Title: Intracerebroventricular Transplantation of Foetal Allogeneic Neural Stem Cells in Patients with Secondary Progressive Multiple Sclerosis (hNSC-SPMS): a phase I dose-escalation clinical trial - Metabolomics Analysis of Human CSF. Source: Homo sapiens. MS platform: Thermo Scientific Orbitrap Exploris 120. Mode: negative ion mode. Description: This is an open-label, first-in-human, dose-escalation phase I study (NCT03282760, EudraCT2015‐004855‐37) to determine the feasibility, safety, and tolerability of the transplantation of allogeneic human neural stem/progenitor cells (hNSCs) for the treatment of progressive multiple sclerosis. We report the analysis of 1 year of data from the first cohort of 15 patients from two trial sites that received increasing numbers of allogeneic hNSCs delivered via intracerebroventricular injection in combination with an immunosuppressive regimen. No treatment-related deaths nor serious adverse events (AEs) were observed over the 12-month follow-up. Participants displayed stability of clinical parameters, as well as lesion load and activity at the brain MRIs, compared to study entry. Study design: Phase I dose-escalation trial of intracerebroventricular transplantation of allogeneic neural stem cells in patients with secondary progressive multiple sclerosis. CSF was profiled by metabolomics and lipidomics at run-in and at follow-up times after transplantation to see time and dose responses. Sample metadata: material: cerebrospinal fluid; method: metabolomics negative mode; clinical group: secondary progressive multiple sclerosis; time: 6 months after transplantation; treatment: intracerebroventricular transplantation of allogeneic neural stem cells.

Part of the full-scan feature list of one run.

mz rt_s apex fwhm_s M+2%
392.3094 185 1.9e5 5 -
180.0336 185 1.5e5 12 -
611.3836 185 1.3e5 5 -
129.0557 185 1.2e5 6 -
526.1090 185 6.7e4 11 -
74.9908 185 6.1e4 3 -
534.4094 186 5.8e5 5 -
248.0800 186 3.6e5 12 -
423.0741 186 2.3e5 12 -
116.9724 186 2.3e5 6 -
745.1178 186 1.5e5 2 63
505.0517 186 1.1e5 5 -
227.2017 186 1.1e5 5 -
316.0747 186 9.3e4 5 -
485.2710 186 9.0e4 5 -
509.1187 186 8.2e4 10 -
309.1743 186 7.8e4 9 -
160.9373 186 6.9e4 4 -
306.2009 186 6.2e4 4 -
445.1392 186 4.4e5 2 22
783.0917 186 1.1e5 1 -
781.0943 186 1.1e5 2 -
782.0942 186 1.1e5 1 -
701.5397 186 6.3e4 2 -
731.0666 186 1.3e6 2 44
857.0932 186 1.1e6 2 88
821.1167 186 5.4e5 2 57
884.1119 186 3.0e5 2 51
803.1060 186 2.5e5 2 -
171.1027 186 8.9e4 6 -
349.0552 186 7.3e4 10 -
179.0563 186 5.9e4 2 -
242.1761 186 2.4e5 2 -
253.2173 186 1.6e5 5 -
241.0390 186 1.5e5 2 -
149.0608 186 9.7e4 5 -
385.1180 187 4.3e5 2 18
371.0659 187 2.7e5 3 19
314.0824 187 1.5e5 6 -
449.2945 187 1.3e5 6 -
505.1059 187 1.2e5 1 -
115.0401 187 9.3e4 6 -
535.4128 187 8.2e4 4 -
463.0957 187 7.7e4 1 -
255.0878 187 6.2e4 10 -
445.0848 187 9.7e5 2 19
225.0251 187 4.6e5 5 -
103.0401 187 1.0e5 11 -
535.4028 187 7.7e4 4 -
242.0598 187 6.0e4 11 -
225.0318 187 6.0e4 1 -
299.0265 187 7.1e5 2 -
78.9189 187 4.4e5 6 -
491.3590 187 4.3e5 1 -
224.0317 187 2.8e5 4 -
536.3809 187 2.0e5 11 -
300.0256 187 1.7e5 2 -
519.1035 187 1.7e5 2 -
301.0233 187 9.8e4 2 -
469.3114 187 9.2e4 1 -
481.0614 187 8.5e4 1 -
767.0429 187 7.1e4 2 -
307.1945 187 6.6e4 6 -
446.1704 187 6.2e4 4 -
128.9330 187 6.1e4 11 -
614.1254 188 7.3e5 2 27
551.1298 188 4.9e5 2 31
467.3147 188 2.7e5 2 -
521.1006 188 2.5e5 2 29
389.0403 188 2.2e5 2 -
599.5257 188 1.5e5 1 -
447.0641 188 1.4e5 6 -
799.0690 188 1.0e5 2 95
687.5779 188 9.1e4 2 -
465.0729 188 7.9e4 1 -
179.0350 188 7.0e4 10 -
838.1613 188 6.8e4 2 -
873.1426 188 1.0e5 2 55
353.2002 188 6.0e4 6 -
520.3936 188 5.9e4 9 -
595.1018 188 8.8e5 2 33
337.2361 188 8.2e5 3 -
168.9894 188 8.9e4 6 -
872.1449 188 8.2e4 2 -
126.9359 188 7.2e4 6 -
867.1862 188 6.0e4 5 -
631.0784 188 8.4e5 2 57
275.0544 188 5.9e5 10 48
658.0976 188 2.0e5 2 45
291.2097 188 1.4e5 2 -
807.6029 188 1.0e5 2 -
721.1280 188 9.7e4 2 76
783.0741 188 9.1e4 1 -
314.1950 188 8.9e4 1 -
897.8128 188 8.4e4 2 -
871.1435 188 8.4e4 2 -
367.2699 188 7.3e4 7 -
128.0353 188 7.0e4 11 -
276.0538 188 6.7e4 3 -
790.5949 188 6.6e4 1 -
511.4733 189 7.6e5 1 10
729.6255 189 6.3e5 2 16
495.3180 189 4.4e5 2 -
561.4378 189 1.8e5 2 -
301.2384 189 1.2e5 1 -
323.2204 189 1.1e5 2 -
130.9573 189 7.4e4 9 -
353.2100 189 7.2e4 2 -
533.4552 189 6.8e5 2 -
417.3406 189 5.7e5 9 -
717.3565 189 1.8e5 2 -
338.2395 189 1.4e5 3 -
315.1887 189 1.3e5 2 -
613.5597 189 1.1e5 2 -
663.5060 189 9.3e4 2 -
160.9373 189 9.2e4 4 -
340.2104 189 8.2e4 2 -
123.9021 189 4.2e5 7 -
313.1916 189 3.3e5 3 -
791.3749 189 1.6e5 2 34
395.1508 189 1.1e5 2 -
789.5922 189 9.9e4 2 -
917.0597 189 9.1e4 1 -
881.0831 189 8.7e4 2 -
954.1231 189 7.5e4 4 -
178.0669 189 7.2e4 3 -
883.0813 189 6.7e4 3 -
734.0956 189 1.3e6 2 38
789.0355 189 4.6e5 2 47
927.3400 189 3.7e5 1 52
311.2957 189 2.0e5 4 -
248.5817 189 1.1e5 4 -
731.1209 190 9.6e5 1 35
126.9050 190 5.2e5 21 -
717.1051 190 2.0e5 1 50
955.1217 190 7.8e4 3 -
147.0187 190 6.0e4 12 -
931.1308 190 5.8e5 3 -
242.1761 190 3.2e5 2 -
343.1710 190 1.8e5 9 -
157.1234 190 1.2e5 3 -
83.0251 190 7.4e4 2 -
894.1567 190 4.9e5 3 44
957.1522 190 1.4e5 3 49
329.2883 190 7.5e4 11 -
929.1326 191 5.6e5 4 -
163.0400 191 8.7e4 7 -
306.2010 191 6.9e4 5 -
121.9441 191 6.0e4 5 -
806.1351 191 5.9e4 3 -
595.1561 191 1.0e6 4 28
445.0848 191 8.9e5 4 20
221.1214 191 6.2e5 12 -
598.1308 191 3.5e5 4 27
582.1411 191 1.0e5 4 -
241.0727 191 6.3e4 7 -
516.3909 191 6.2e4 9 -
339.3267 191 5.9e4 4 -
581.1403 191 1.6e5 5 -
535.4023 191 8.5e4 3 -
517.1524 191 7.9e4 4 -
595.1017 191 3.1e5 2 -
337.3114 191 8.5e4 2 -
339.2071 191 7.5e4 2 -
499.0895 192 1.0e6 11 -
365.2185 192 6.2e5 5 -
341.1740 192 4.6e5 9 -
745.1185 192 4.4e5 2 61
305.1974 192 4.4e5 5 -
781.0948 192 3.2e5 2 94
363.2518 192 1.8e5 2 -
808.1142 192 1.3e5 1 -
655.0684 192 1.2e5 2 -
809.1142 192 1.2e5 1 -
393.2959 192 1.1e5 4 -
656.0689 192 9.1e4 2 -
755.6407 192 8.5e4 2 -
121.0295 192 7.8e4 11 -
537.3834 192 7.1e4 9 -
351.2027 192 6.3e4 5 -
611.5441 192 4.7e5 2 -
377.2365 192 2.6e5 2 -
803.1602 192 1.3e5 3 -
581.0495 192 1.0e5 3 -
240.0772 192 9.0e4 5 -
521.3337 192 8.7e4 2 -
805.1592 192 8.1e4 2 -
266.1513 192 7.8e4 12 -
756.6443 192 7.3e4 2 -
377.2902 192 6.9e4 11 -
112.9550 192 9.1e4 11 -
631.0784 192 7.6e5 2 63
655.1229 192 4.7e5 1 41
374.0442 192 1.8e5 4 -
167.8367 192 1.5e5 15 -
635.0723 192 1.5e5 2 -
240.0810 192 7.6e4 11 -
301.0233 192 7.3e4 4 -
443.2597 192 6.2e4 4 -
824.1150 192 6.2e4 1 -
